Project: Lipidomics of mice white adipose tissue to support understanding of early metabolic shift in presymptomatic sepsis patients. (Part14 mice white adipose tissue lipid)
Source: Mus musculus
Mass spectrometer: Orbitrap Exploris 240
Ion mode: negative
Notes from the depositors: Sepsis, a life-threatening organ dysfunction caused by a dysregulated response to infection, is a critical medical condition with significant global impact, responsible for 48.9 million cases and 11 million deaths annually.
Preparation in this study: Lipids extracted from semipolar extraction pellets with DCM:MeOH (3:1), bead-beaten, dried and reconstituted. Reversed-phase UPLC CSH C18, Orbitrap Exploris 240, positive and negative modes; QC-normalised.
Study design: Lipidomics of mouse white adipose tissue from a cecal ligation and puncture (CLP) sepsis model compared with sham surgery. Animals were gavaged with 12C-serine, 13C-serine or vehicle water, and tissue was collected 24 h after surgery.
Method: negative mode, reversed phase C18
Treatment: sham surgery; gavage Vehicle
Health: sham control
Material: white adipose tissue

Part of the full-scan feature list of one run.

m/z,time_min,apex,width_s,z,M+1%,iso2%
493.242,2.63,2.0e5,26,-,-,-
547.092,2.64,2.2e5,5,1,32,26
566.017,2.64,2.1e5,3,1,34,53
468.150,2.65,3.2e5,5,1,27,67
504.129,2.65,2.1e5,5,1,25,89
352.854,2.65,1.8e5,3,-,-,-
680.057,2.67,2.6e5,5,1,46,36
428.074,2.67,2.0e5,6,1,18,86
466.090,2.69,5.7e5,4,1,20,82
476.119,2.69,2.2e5,4,1,22,52
470.084,2.69,1.5e5,4,1,24,-
785.093,2.70,5.3e5,3,1,52,35
805.993,2.70,2.2e5,4,1,58,79
341.049,2.77,2.5e5,25,-,-,-
438.139,2.77,2.1e5,5,1,19,65
474.116,2.77,1.3e5,5,-,-,-
210.950,2.80,5.5e5,27,-,-,-
207.837,2.80,4.4e5,26,-,-,-
229.874,2.80,1.7e5,26,-,-,-
209.834,2.80,1.5e5,25,-,-,-
205.840,2.81,4.5e5,25,-,-,-
221.842,2.81,4.5e5,26,-,-,-
670.028,2.82,8.4e5,5,1,52,65
651.103,2.82,6.9e5,5,1,51,35
680.057,2.82,4.0e5,5,1,58,46
659.999,2.82,3.3e5,6,1,51,96
230.766,2.82,1.3e5,25,-,-,-
502.138,2.84,1.3e5,27,-,-,-
219.845,2.86,6.4e5,26,-,-,-
204.974,2.87,1.3e5,26,-,-,-
261.892,2.88,1.5e5,25,-,-,-
232.764,2.89,2.3e5,33,-,-,-
771.992,2.92,1.0e6,7,1,62,-
749.043,2.92,8.3e5,8,-,-,-
794.030,2.92,8.1e5,7,1,57,-
757.026,2.92,5.4e5,8,1,57,62
770.996,2.92,4.3e5,7,-,-,-
797.028,2.92,3.5e5,7,-,-,-
741.134,2.92,3.1e5,7,-,-,-
201.071,2.92,3.0e5,7,-,-,-
733.023,2.92,2.6e5,8,-,-,-
767.052,2.92,2.5e5,8,1,63,-
234.761,2.92,2.1e5,32,-,-,-
257.768,2.92,1.4e5,8,-,-,-
203.087,2.93,1.1e6,6,-,-,-
1315.196,2.93,4.8e5,6,1,53,-
793.110,2.93,3.7e5,7,1,53,43
1270.230,2.93,3.4e5,5,1,101,-
805.059,2.93,3.3e5,7,-,-,-
777.104,2.93,2.9e5,5,-,-,-
672.149,2.93,2.7e5,6,-,-,-
502.859,2.93,2.7e5,7,-,-,-
434.872,2.93,2.7e5,20,-,-,-
753.043,2.93,2.5e5,6,-,-,-
691.136,2.93,2.5e5,5,-,-,-
689.138,2.93,2.4e5,5,-,-,-
698.128,2.93,2.2e5,7,-,-,-
570.846,2.93,2.1e5,11,-,-,-
781.034,2.93,1.9e5,7,-,-,-
806.058,2.94,3.7e5,7,-,-,-
767.153,2.94,3.6e5,7,-,-,-
774.990,2.94,3.4e5,7,1,76,-
769.129,2.94,3.2e5,7,1,77,-
315.057,2.94,2.6e5,6,-,-,-
227.495,2.94,2.4e5,5,-,-,-
812.034,2.94,2.3e5,8,1,69,72
462.116,2.94,2.3e5,28,-,-,-
321.904,2.94,1.3e5,18,-,-,-
224.027,2.95,8.9e5,4,-,-,-
299.043,2.95,8.4e5,4,-,-,-
635.150,2.95,7.5e5,5,-,-,-
225.025,2.95,6.0e5,5,-,-,-
636.151,2.95,5.7e5,5,1,49,-
317.072,2.95,5.6e5,4,-,-,-
709.078,2.95,5.4e5,5,1,55,37
738.079,2.95,4.5e5,4,1,55,-
699.050,2.95,4.5e5,5,1,37,91
433.102,2.95,4.1e5,4,-,-,-
634.154,2.95,4.0e5,3,-,-,-
203.074,2.95,4.0e5,6,-,-,-
822.063,2.95,3.6e5,7,1,78,65
750.042,2.95,3.4e5,8,1,65,61
752.081,2.95,3.4e5,7,1,64,-
743.052,2.95,3.1e5,8,-,-,-
285.065,2.95,2.9e5,3,-,-,-
581.140,2.95,2.7e5,5,-,-,-
734.060,2.95,2.4e5,3,-,-,-
755.039,2.95,2.3e5,5,-,-,-
1332.209,2.95,2.2e5,5,-,-,-
1306.207,2.95,2.0e5,5,1,95,-
783.038,2.95,1.9e5,9,-,-,-
1370.214,2.95,1.7e5,4,-,-,-
742.012,2.95,1.6e5,7,-,-,-
253.773,2.95,1.3e5,9,-,-,-
769.995,2.97,7.2e5,8,-,-,-
680.159,2.97,5.5e5,4,-,-,-
804.058,2.97,4.8e5,7,-,-,-
775.104,2.97,4.5e5,7,1,56,-
699.124,2.97,3.9e5,7,1,60,41
697.127,2.97,3.4e5,7,-,-,-
